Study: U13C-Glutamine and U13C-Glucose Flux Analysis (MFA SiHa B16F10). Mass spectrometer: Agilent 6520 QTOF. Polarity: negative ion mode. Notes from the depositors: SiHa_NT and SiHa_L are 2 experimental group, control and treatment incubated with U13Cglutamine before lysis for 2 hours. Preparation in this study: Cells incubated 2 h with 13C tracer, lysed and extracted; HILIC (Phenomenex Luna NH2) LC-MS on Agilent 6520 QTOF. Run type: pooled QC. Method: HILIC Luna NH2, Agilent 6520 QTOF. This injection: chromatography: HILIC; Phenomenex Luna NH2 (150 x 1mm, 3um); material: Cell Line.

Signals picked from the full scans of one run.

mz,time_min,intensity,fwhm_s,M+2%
146.080,6.69,1.3e3,42,-
319.125,6.70,3.4e3,64,-
343.094,6.70,2.8e3,21,-
220.065,6.70,1.1e3,38,-
363.199,6.70,1.1e3,43,-
336.896,6.72,2.4e3,12,-
173.094,6.72,1.5e3,7,-
245.093,6.74,1.8e3,18,-
430.061,6.75,2.7e3,64,-
283.033,6.75,1.4e3,19,-
174.015,6.75,1.2e3,26,-
289.061,6.77,3.2e3,20,-
115.041,6.79,2.6e3,28,-
699.497,6.79,1.3e3,65,-
174.956,6.80,2.2e3,149,-
348.153,6.82,2.3e3,69,-
602.326,6.82,1.8e3,81,-
156.946,6.82,1.4e3,42,-
229.094,6.82,1.4e3,30,-
302.107,6.82,1.2e3,11,-
256.096,6.84,3.1e3,87,-
794.559,6.84,2.5e3,57,-
302.103,6.84,1.6e3,77,-
300.116,6.84,1.3e3,39,-
221.055,6.84,1.3e3,52,-
854.564,6.84,1.2e3,63,-
292.891,6.85,2.7e3,116,-
159.103,6.85,1.4e3,15,-
173.957,6.87,3.0e3,138,-
601.320,6.87,1.4e3,32,-
442.191,6.87,1.3e3,7,-
466.178,6.87,1.2e3,18,-
319.130,6.89,3.5e3,15,-
212.081,6.89,1.2e3,9,-
598.306,6.94,1.2e3,35,-
185.116,6.95,1.7e3,35,-
574.481,6.97,3.1e3,46,-
171.102,6.97,2.7e3,45,-
159.101,6.97,1.2e3,11,-
536.504,6.99,3.9e3,43,-
275.109,6.99,2.2e3,61,-
795.561,6.99,1.2e3,27,-
171.133,7.00,1.9e3,11,-
334.143,7.00,1.4e3,13,-
359.118,7.00,1.3e3,60,-
164.034,7.00,1.2e3,18,-
582.510,7.02,2.1e3,37,-
600.234,7.02,1.7e3,13,-
182.048,7.02,1.3e3,33,-
465.174,7.04,4.0e3,71,-
597.304,7.05,3.3e3,79,-
319.132,7.05,2.9e3,23,-
451.161,7.05,1.8e3,65,-
209.069,7.05,1.7e3,67,-
576.492,7.05,1.2e3,42,-
157.087,7.07,2.1e3,54,-
212.077,7.07,1.3e3,8,-
156.945,7.07,1.3e3,58,-
174.059,7.09,2.6e3,53,-
285.046,7.09,2.4e3,74,-
479.175,7.09,1.6e3,40,-
253.020,7.10,1.9e3,97,-
155.946,7.10,1.7e3,66,-
823.594,7.10,1.4e3,62,-
292.075,7.10,1.3e3,9,-
583.511,7.10,1.2e3,32,-
847.609,7.12,2.8e3,70,-
597.528,7.12,2.5e3,31,-
573.485,7.14,2.3e3,42,-
165.059,7.14,2.2e3,31,-
185.079,7.14,1.7e3,27,-
495.280,7.14,1.4e3,29,-
300.113,7.14,1.4e3,29,-
165.056,7.15,2.4e3,13,-
537.507,7.15,1.7e3,46,-
232.924,7.17,2.9e3,118,-
466.176,7.17,1.6e3,47,-
848.615,7.17,1.3e3,64,-
334.142,7.17,1.3e3,61,-
173.108,7.19,2.2e3,17,-
256.191,7.19,1.7e3,23,-
310.899,7.19,1.2e3,15,-
599.233,7.20,3.5e3,70,-
451.252,7.20,2.1e3,26,-
256.195,7.22,1.9e3,7,-
171.137,7.22,1.5e3,12,-
345.134,7.24,2.6e3,13,-
585.339,7.25,1.3e3,36,-
115.075,7.27,1.1e3,37,-
131.072,7.29,2.3e3,27,-
725.530,7.32,1.5e3,46,-
571.288,7.32,1.3e3,31,-
267.077,7.32,1.2e3,16,-
407.224,7.35,2.6e3,26,-
275.111,7.35,2.2e3,16,-
479.177,7.35,1.5e3,28,-
212.079,7.35,1.1e3,21,-
202.052,7.37,2.8e3,19,-
256.096,7.37,1.3e3,4,-
846.596,7.39,3.0e3,65,-
336.898,7.40,2.6e3,118,-
745.552,7.40,1.6e3,49,-
157.086,7.44,1.9e3,40,-
291.103,7.44,1.6e3,74,-
249.035,7.44,1.2e3,8,-
310.902,7.45,1.3e3,107,-
225.080,7.47,1.2e3,48,-
93.035,7.49,2.3e3,72,-
235.181,7.49,2.0e3,74,-
774.544,7.49,1.9e3,33,-
171.134,7.49,1.5e3,40,-
725.525,7.49,1.4e3,24,-
245.098,7.49,1.3e3,31,-
744.548,7.50,3.1e3,49,-
939.643,7.52,2.8e3,40,-
363.201,7.52,2.7e3,19,-
353.143,7.52,2.1e3,29,-
325.032,7.52,1.3e3,20,-
253.018,7.52,1.2e3,9,-
319.162,7.54,2.3e3,6,-
208.070,7.55,3.7e3,243,-
448.303,7.55,1.3e3,7,-
352.074,7.57,2.5e3,15,-
247.042,7.57,2.5e3,68,-
366.151,7.57,2.2e3,41,-
407.157,7.59,2.3e3,66,-
275.106,7.59,2.2e3,7,-
751.546,7.59,1.6e3,98,-
443.132,7.60,1.2e3,53,-
534.224,7.64,1.9e3,32,-
318.094,7.64,1.9e3,8,-
331.265,7.64,1.7e3,88,-
965.659,7.64,1.6e3,47,-
249.035,7.64,1.4e3,11,-
354.032,7.65,3.5e3,57,-
384.129,7.65,1.6e3,27,-
289.058,7.67,3.7e3,64,-
225.150,7.67,1.5e3,23,-
361.138,7.67,1.3e3,10,-
440.178,7.67,1.3e3,28,-
136.936,7.69,3.6e3,150,-
202.049,7.69,3.3e3,51,-
236.092,7.69,1.3e3,19,-
966.662,7.69,1.2e3,43,-
318.142,7.69,1.2e3,6,-
177.042,7.70,2.7e3,187,-
360.129,7.70,2.5e3,42,-
275.106,7.72,2.2e3,6,-
514.281,7.72,1.6e3,23,-
143.070,7.72,1.2e3,33,-
202.104,7.74,1.7e3,36,-
160.042,7.75,2.8e3,21,-
478.167,7.75,1.3e3,11,-
212.078,7.75,1.3e3,28,-
822.561,7.77,1.1e3,19,-
249.028,7.79,1.6e3,7,-
393.141,7.80,2.7e3,57,-
209.067,7.80,1.5e3,58,-
262.070,7.82,2.0e3,24,-
143.104,7.82,1.3e3,46,-
782.497,7.85,1.8e3,24,-
822.547,7.85,1.2e3,43,-
443.131,7.85,1.2e3,21,-
448.304,7.87,3.5e3,27,-
262.069,7.89,1.6e3,12,-
982.998,7.89,1.5e3,138,-
291.104,7.90,1.2e3,10,-
177.040,7.92,2.4e3,60,-
172.097,7.92,1.5e3,28,-
253.018,7.92,1.3e3,48,-
381.109,7.95,3.9e3,54,-
220.065,7.95,1.2e3,10,-
785.516,7.97,2.5e3,31,-
528.231,7.97,1.8e3,19,93
231.122,7.97,1.2e3,26,-
275.105,7.99,2.1e3,55,-
276.057,7.99,1.7e3,31,-
292.986,7.99,1.5e3,29,-
909.601,8.00,1.3e3,58,-
121.030,8.00,1.3e3,9,-
117.055,8.02,1.4e3,32,-
618.435,8.02,1.4e3,31,-
158.081,8.04,2.1e3,33,-
291.099,8.04,1.5e3,11,-
485.081,8.05,2.5e3,25,108
389.036,8.05,1.4e3,31,-
370.981,8.05,1.2e3,23,-
599.232,8.05,1.2e3,49,-
78.918,8.07,2.4e3,24,-
80.916,8.09,2.4e3,22,-
368.979,8.09,1.2e3,7,-
407.154,8.10,1.5e3,27,-
883.583,8.10,1.5e3,51,-
242.079,8.10,1.4e3,27,-
618.443,8.10,1.4e3,18,-
290.989,8.14,1.5e3,25,-
521.037,8.15,1.3e3,11,-
620.443,8.17,1.3e3,25,-
229.161,8.20,2.0e3,27,-
776.564,8.22,1.4e3,40,-
